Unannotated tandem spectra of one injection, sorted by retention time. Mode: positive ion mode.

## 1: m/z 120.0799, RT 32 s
103.0531; 100 | 91.0533; 43 | 120.0787; 16 | 105.0440; 15 | 102.0463; 14 | 77.0380; 13 | 118.0641; 13 | 104.0565; 11 | 95.0480; 10 | 92.0577; 8 | 93.0653; 4 | 117.0577; 4

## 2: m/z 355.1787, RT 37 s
120.0796; 100 | 129.1015; 45 | 84.0794; 20 | 136.0750; 14 | 110.0707; 13 | 148.0600; 12 | 103.0532; 12 | 102.0537; 12 | 176.1066; 9 | 239.1471; 8 | 121.0837; 6 | 141.1007; 6 | 130.0491; 5 | 88.0391; 5 | 112.0851; 5 | 221.1262; 5 | 271.1414; 4 | 195.1148; 4

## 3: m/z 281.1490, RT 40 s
136.0748; 100 | 119.0479; 20 | 91.0530; 14 | 165.0534; 10 | 137.0779; 7 | 72.0803; 5 | 123.0443; 5 | 182.0803; 4 | 129.1029; 4 | 110.0707; 3

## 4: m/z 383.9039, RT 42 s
120.0799; 100 | 176.1060; 31 | 136.0746; 30 | 129.1015; 25 | 84.0803; 13 | 235.0914; 12 | 221.1272; 11 | 121.0828; 10 | 130.0488; 8 | 240.1338; 6 | 186.0905; 6 | 215.1384; 6 | 134.0436; 5 | 217.0823; 5 | 177.1078; 5 | 103.0537; 4 | 74.0592; 4 | 84.0438; 4

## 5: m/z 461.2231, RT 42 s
157.1326; 100 | 259.0917; 72 | 241.0814; 44 | 86.0958; 34 | 148.0595; 30 | 185.1271; 27 | 130.0490; 25 | 129.1009; 17 | 158.1348; 12 | 277.1006; 11 | 102.0540; 11 | 84.0798; 11 | 84.0433; 11 | 260.0955; 10 | 243.1331; 8 | 195.0758; 8 | 213.0864; 7 | 215.1380; 5

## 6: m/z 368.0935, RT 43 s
88.0207; 100 | 191.0475; 85 | 114.0539; 52 | 174.0205; 40 | 129.1015; 37 | 130.0493; 33 | 84.0434; 28 | 142.0484; 25 | 199.0518; 24 | 245.0575; 19 | 217.0625; 18 | 162.0213; 18 | 146.0253; 11 | 169.0968; 11 | 240.1327; 10 | 76.0210; 9 | 116.0158; 9 | 141.1021; 9

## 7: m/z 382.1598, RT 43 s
120.0796; 100 | 176.1057; 32 | 136.0744; 27 | 129.1005; 23 | 235.0906; 16 | 221.1261; 14 | 84.0800; 12 | 134.0434; 7 | 121.0821; 6 | 186.0902; 6 | 240.1346; 6 | 217.0814; 6 | 130.0468; 6 | 84.0436; 5 | 215.1386; 5 | 103.0532; 5 | 177.1092; 5 | 119.0470; 4

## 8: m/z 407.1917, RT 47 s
173.1274; 100 | 120.0644; 25 | 245.1125; 25 | 207.0971; 23 | 292.1278; 21 | 201.1212; 18 | 136.0741; 17 | 86.0951; 16 | 115.0853; 15 | 198.1222; 15 | 70.0644; 14 | 293.1117; 13 | 247.1067; 13 | 182.0797; 12 | 174.1316; 10 | 129.1015; 9 | 189.0853; 9 | 171.0762; 8

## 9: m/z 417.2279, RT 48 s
136.0743; 100 | 129.1012; 29 | 169.1326; 17 | 286.1731; 12 | 86.0957; 12 | 240.1323; 12 | 119.0477; 11 | 181.0965; 10 | 239.1495; 10 | 147.0434; 9 | 137.0771; 9 | 197.1267; 7 | 199.1792; 6 | 91.0524; 5 | 129.0634; 5 | 84.0802; 4 | 239.1143; 4 | 211.1177; 4

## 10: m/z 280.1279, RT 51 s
200.0693; 100 | 175.0854; 79 | 120.0795; 58 | 172.0741; 39 | 91.0534; 36 | 182.0587; 35 | 103.0531; 21 | 157.0634; 15 | 130.0643; 13 | 131.0477; 12 | 147.0904; 10 | 201.0726; 9 | 107.0476; 8 | 221.0901; 8 | 144.0793; 8 | 166.0849; 7 | 154.0636; 7 | 87.0541; 6

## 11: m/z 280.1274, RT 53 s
200.0695; 100 | 120.0795; 78 | 175.0851; 77 | 91.0530; 45 | 172.0744; 42 | 182.0586; 38 | 103.0528; 27 | 157.0634; 17 | 130.0643; 16 | 147.0910; 12 | 107.0483; 12 | 131.0475; 12 | 144.0787; 9 | 201.0724; 9 | 246.0747; 8 | 87.0553; 8 | 154.0624; 8 | 176.0880; 8

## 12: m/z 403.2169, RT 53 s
144.0640; 100 | 161.0908; 33 | 255.0949; 25 | 215.1381; 17 | 84.0435; 14 | 86.0957; 12 | 272.1220; 12 | 145.0665; 8 | 102.0533; 8 | 129.0641; 6 | 116.0694; 5 | 162.0924; 4 | 256.0982; 4

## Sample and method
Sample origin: Mus musculus
MS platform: impact
Method: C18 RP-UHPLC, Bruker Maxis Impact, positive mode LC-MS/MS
